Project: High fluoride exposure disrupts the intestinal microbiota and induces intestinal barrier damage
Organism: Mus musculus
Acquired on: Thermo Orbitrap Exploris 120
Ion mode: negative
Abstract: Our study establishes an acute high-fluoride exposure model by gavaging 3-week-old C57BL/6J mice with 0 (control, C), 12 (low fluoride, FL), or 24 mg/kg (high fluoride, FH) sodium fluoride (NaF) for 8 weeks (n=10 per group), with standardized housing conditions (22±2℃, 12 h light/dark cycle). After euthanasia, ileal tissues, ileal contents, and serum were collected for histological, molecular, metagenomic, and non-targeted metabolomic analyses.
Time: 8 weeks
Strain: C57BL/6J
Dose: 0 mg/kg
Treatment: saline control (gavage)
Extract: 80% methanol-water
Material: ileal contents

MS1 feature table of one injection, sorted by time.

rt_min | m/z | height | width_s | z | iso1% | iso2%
1.04 | 601.1520 | 2.5e6 | 1 | 1 | 28 | 39
1.04 | 396.0281 | 7.3e5 | 3 | - | - | -
1.04 | 372.1163 | 6.4e5 | 2 | - | - | -
1.04 | 429.0460 | 5.4e5 | 4 | - | - | -
1.04 | 611.1805 | 3.2e6 | 2 | 1 | 25 | 6
1.04 | 328.0892 | 2.6e6 | 2 | 1 | 13 | -
1.04 | 448.1462 | 2.5e6 | 2 | 1 | 22 | -
1.04 | 565.1752 | 1.5e6 | 2 | 1 | 28 | -
1.04 | 664.1082 | 6.0e5 | 1 | - | - | -
1.04 | 490.1420 | 5.6e5 | 2 | - | - | -
1.04 | 96.9616 | 5.3e5 | 6 | - | - | -
1.05 | 596.1696 | 2.9e6 | 2 | 1 | 22 | 4
1.05 | 586.1409 | 2.9e6 | 2 | 1 | 26 | 30
1.05 | 117.0189 | 1.7e6 | 1 | - | - | -
1.05 | 418.1934 | 1.7e6 | 2 | 1 | 21 | -
1.05 | 429.1252 | 1.4e6 | 3 | 1 | 14 | -
1.05 | 833.2552 | 7.8e5 | 2 | 1 | 41 | -
1.05 | 309.1087 | 6.5e5 | 3 | - | - | -
1.05 | 357.1038 | 6.4e5 | 2 | - | - | -
1.05 | 222.0440 | 6.3e5 | 5 | - | - | -
1.05 | 413.0030 | 6.0e5 | 1 | - | - | -
1.05 | 444.1364 | 4.6e5 | 2 | - | - | -
1.05 | 511.1411 | 4.5e5 | 2 | - | - | -
1.05 | 633.1204 | 2.5e6 | 2 | 1 | 23 | 9
1.05 | 818.2440 | 2.0e6 | 1 | 1 | 40 | 9
1.05 | 716.2267 | 1.9e6 | 1 | 1 | 33 | 11
1.05 | 219.0771 | 1.8e6 | 3 | 1 | 14 | -
1.05 | 408.1402 | 1.7e6 | 2 | 1 | 24 | -
1.05 | 571.1299 | 1.2e6 | 2 | 1 | 25 | 30
1.05 | 803.2333 | 8.0e5 | 1 | 1 | 43 | -
1.05 | 135.0323 | 6.0e5 | 2 | - | - | -
1.05 | 531.1241 | 6.0e5 | 2 | - | - | -
1.05 | 260.0229 | 5.2e5 | 4 | - | - | -
1.05 | 381.0172 | 5.1e5 | 2 | - | - | -
1.05 | 546.1343 | 4.7e5 | 2 | - | - | -
1.05 | 413.1297 | 4.5e5 | 4 | - | - | -
1.06 | 317.0983 | 1.9e6 | 3 | 1 | 16 | -
1.06 | 332.1457 | 7.6e5 | 3 | - | - | -
1.06 | 356.1089 | 6.7e5 | 3 | - | - | -
1.06 | 255.9950 | 3.6e6 | 5 | 1 | 7 | 11
1.06 | 274.1403 | 2.1e6 | 2 | 1 | 15 | -
1.06 | 415.1823 | 1.2e6 | 2 | 1 | 24 | -
1.06 | 115.0034 | 1.1e6 | 4 | - | - | -
1.06 | 292.1030 | 8.6e5 | 3 | - | - | -
1.06 | 184.0612 | 6.6e5 | 3 | - | - | -
1.06 | 330.0682 | 5.9e5 | 3 | - | - | -
1.06 | 668.1905 | 5.5e5 | 1 | - | - | -
1.06 | 455.1884 | 5.4e5 | 2 | - | - | -
1.06 | 352.0809 | 5.1e5 | 2 | - | - | -
1.06 | 491.1177 | 4.9e5 | 2 | - | - | -
1.07 | 385.0991 | 3.1e6 | 2 | 1 | 14 | -
1.07 | 341.0109 | 2.9e6 | 3 | 1 | 10 | 8
1.07 | 187.1084 | 2.6e6 | 2 | 1 | 13 | -
1.07 | 400.1102 | 1.7e6 | 2 | 1 | 14 | 19
1.07 | 376.1350 | 1.2e6 | 3 | 1 | 16 | -
1.07 | 343.0775 | 9.4e5 | 2 | 1 | 11 | -
1.07 | 248.0229 | 6.6e5 | 3 | - | - | -
1.07 | 456.1841 | 5.7e5 | 1 | - | - | -
1.07 | 459.2084 | 5.2e5 | 3 | - | - | -
1.07 | 414.1138 | 1.1e6 | 2 | 1 | 14 | -
1.07 | 441.1728 | 1.1e6 | 2 | 1 | 20 | -
1.07 | 632.1339 | 9.0e5 | 2 | - | - | -
1.07 | 323.0978 | 6.8e5 | 2 | - | - | -
1.07 | 570.1440 | 6.4e5 | 1 | - | - | -
1.07 | 426.0636 | 6.0e5 | 4 | - | - | -
1.07 | 393.0960 | 5.4e5 | 2 | - | - | -
1.07 | 433.1935 | 4.7e5 | 2 | - | - | -
1.07 | 373.1718 | 4.7e5 | 2 | - | - | -
1.08 | 494.1631 | 3.3e6 | 2 | 1 | 20 | -
1.08 | 147.0296 | 2.3e6 | 3 | 1 | 6 | -
1.08 | 73.0293 | 2.1e6 | 3 | - | - | -
1.08 | 549.1820 | 1.3e6 | 2 | - | - | -
1.08 | 99.0086 | 7.2e5 | 3 | - | - | -
1.08 | 186.0404 | 6.0e5 | 5 | - | - | -
1.08 | 254.0699 | 5.3e5 | 3 | - | - | -
1.08 | 647.1491 | 4.6e5 | 2 | - | - | -
1.08 | 165.0224 | 4.6e5 | 3 | - | - | -
1.08 | 447.1625 | 8.3e5 | 2 | - | - | -
1.08 | 218.0666 | 6.2e5 | 4 | - | - | -
1.08 | 206.9965 | 4.9e5 | 6 | - | - | -
1.08 | 801.2678 | 4.9e5 | 1 | - | - | -
1.08 | 358.1245 | 3.1e6 | 2 | 1 | 13 | -
1.08 | 440.1888 | 2.9e6 | 2 | 1 | 17 | -
1.08 | 312.0942 | 2.1e6 | 2 | 1 | 17 | -
1.08 | 569.1618 | 2.0e6 | 2 | 1 | 19 | 27
1.08 | 142.0506 | 2.0e6 | 3 | - | - | -
1.08 | 631.1526 | 1.9e6 | 2 | - | - | -
1.08 | 217.1190 | 9.9e5 | 5 | - | - | -
1.08 | 800.2817 | 7.4e5 | 1 | - | - | -
1.08 | 497.1073 | 6.4e5 | 2 | - | - | -
1.08 | 315.0288 | 6.4e5 | 4 | - | - | -
1.08 | 380.0331 | 4.9e5 | 2 | - | - | -
1.08 | 651.2111 | 4.8e5 | 2 | - | - | -
1.08 | 707.2855 | 4.5e5 | 1 | - | - | -
1.08 | 398.1305 | 4.4e5 | 3 | - | - | -
1.09 | 397.1467 | 3.6e6 | 2 | 1 | 20 | -
1.09 | 329.0844 | 7.0e5 | 3 | - | - | -
1.09 | 361.0883 | 6.5e5 | 3 | - | - | -
1.09 | 244.1298 | 6.1e5 | 5 | - | - | -
1.09 | 502.1677 | 5.4e5 | 2 | - | - | -
